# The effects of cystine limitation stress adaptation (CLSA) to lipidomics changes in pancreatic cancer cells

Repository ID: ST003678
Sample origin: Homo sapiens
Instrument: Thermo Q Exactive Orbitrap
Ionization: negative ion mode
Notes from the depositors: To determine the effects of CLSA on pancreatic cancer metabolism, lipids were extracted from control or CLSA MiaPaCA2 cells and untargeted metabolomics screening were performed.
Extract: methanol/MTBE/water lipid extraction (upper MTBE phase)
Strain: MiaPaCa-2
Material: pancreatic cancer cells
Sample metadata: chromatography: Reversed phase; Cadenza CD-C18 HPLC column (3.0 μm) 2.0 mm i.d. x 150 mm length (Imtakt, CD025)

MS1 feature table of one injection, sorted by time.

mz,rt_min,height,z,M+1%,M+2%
445.134,14.48,5.2e4,-,-,-
667.321,14.48,5.0e4,-,-,-
385.011,14.48,5.0e4,-,-,-
523.240,14.48,4.9e4,-,-,-
429.214,14.48,4.8e4,-,-,-
211.062,14.48,4.8e4,-,-,-
694.471,14.54,9.8e4,-,-,-
471.186,14.54,6.4e4,-,-,-
493.193,14.54,6.1e4,-,-,-
607.261,14.54,6.0e4,-,-,-
633.279,14.54,5.3e4,-,-,-
405.141,14.54,5.1e4,-,-,-
717.523,14.57,5.4e5,1,42,-
383.317,14.57,2.8e5,-,-,-
461.166,14.57,6.6e4,-,-,-
473.165,14.57,6.0e4,-,-,-
371.097,14.57,5.2e4,-,-,-
536.372,14.62,3.9e5,-,-,-
519.027,14.62,5.2e4,-,-,-
253.011,14.62,5.1e4,-,-,-
387.328,14.67,1.7e5,-,-,-
774.535,14.67,1.2e5,-,-,-
588.405,14.67,1.0e5,-,-,-
782.540,14.67,9.6e4,-,-,-
247.119,14.67,7.6e4,-,-,-
401.006,14.67,5.1e4,-,-,-
168.990,14.67,4.9e4,-,-,-
808.539,14.70,3.0e5,1,47,-
742.506,14.70,1.5e5,-,-,-
159.008,14.70,6.6e4,-,-,-
529.229,14.70,4.8e4,-,-,-
896.551,14.74,1.7e5,-,-,-
720.487,14.74,1.1e5,-,-,-
818.560,14.74,7.0e4,-,-,-
247.001,14.74,6.8e4,-,-,-
275.077,14.74,6.5e4,-,-,-
192.929,14.78,6.5e4,-,-,-
257.176,14.78,5.7e4,-,-,-
246.107,14.78,5.7e4,-,-,-
417.140,14.78,5.6e4,-,-,-
665.304,14.78,5.0e4,-,-,-
429.323,14.82,1.9e5,-,-,-
306.128,14.82,7.1e4,-,-,-
651.326,14.82,6.6e4,-,-,-
449.240,14.82,6.3e4,-,-,-
389.006,14.82,5.4e4,-,-,-
239.015,14.82,5.2e4,-,-,-
383.317,14.87,3.0e5,-,-,-
174.086,14.87,6.6e4,-,-,-
770.504,14.87,5.9e4,-,-,-
164.958,14.87,4.9e4,-,-,-
255.161,14.90,6.8e4,-,-,-
501.197,14.90,6.4e4,-,-,-
277.145,14.90,5.7e4,-,-,-
415.123,14.90,5.3e4,-,-,-
248.086,14.90,5.1e4,-,-,-
381.177,14.90,4.8e4,-,-,-
862.588,14.95,2.5e5,1,52,-
464.222,14.95,6.3e4,-,-,-
349.115,14.95,5.3e4,-,-,-
172.099,14.95,5.0e4,-,-,-
306.920,14.95,5.0e4,-,-,-
545.223,15.00,7.3e4,-,-,-
487.219,15.00,7.3e4,-,-,-
307.002,15.00,7.0e4,-,-,-
187.135,15.00,6.9e4,-,-,-
335.014,15.00,6.2e4,-,-,-
215.166,15.00,6.1e4,-,-,-
186.086,15.00,4.8e4,-,-,-
446.377,15.04,2.3e5,-,-,-
608.431,15.04,1.3e5,-,-,-
276.035,15.04,8.8e4,-,-,-
339.009,15.04,6.3e4,-,-,-
365.146,15.04,6.3e4,-,-,-
433.049,15.04,6.0e4,-,-,-
378.919,15.04,5.8e4,-,-,-
473.006,15.04,5.1e4,-,-,-
794.561,15.09,4.1e5,-,-,-
636.464,15.09,1.9e5,-,-,-
715.462,15.09,1.3e5,-,-,-
445.172,15.09,1.2e5,-,-,-
230.029,15.09,8.9e4,-,-,-
764.528,15.09,8.2e4,-,-,-
401.107,15.09,8.2e4,-,-,-
561.219,15.09,8.0e4,-,-,-
250.145,15.09,7.4e4,-,-,-
260.122,15.09,7.4e4,-,-,-
155.036,15.09,6.5e4,-,-,-
517.192,15.09,6.1e4,-,-,-
346.159,15.09,6.0e4,-,-,-
589.251,15.09,5.8e4,-,-,-
299.187,15.13,6.9e4,-,-,-
294.954,15.13,6.4e4,-,-,-
415.022,15.13,5.9e4,-,-,-
433.012,15.13,5.7e4,-,-,-
335.171,15.13,5.4e4,-,-,-
888.565,15.18,2.0e5,-,-,-
249.098,15.18,7.9e4,-,-,-
846.593,15.18,7.8e4,1,42,-
287.033,15.18,6.9e4,-,-,-
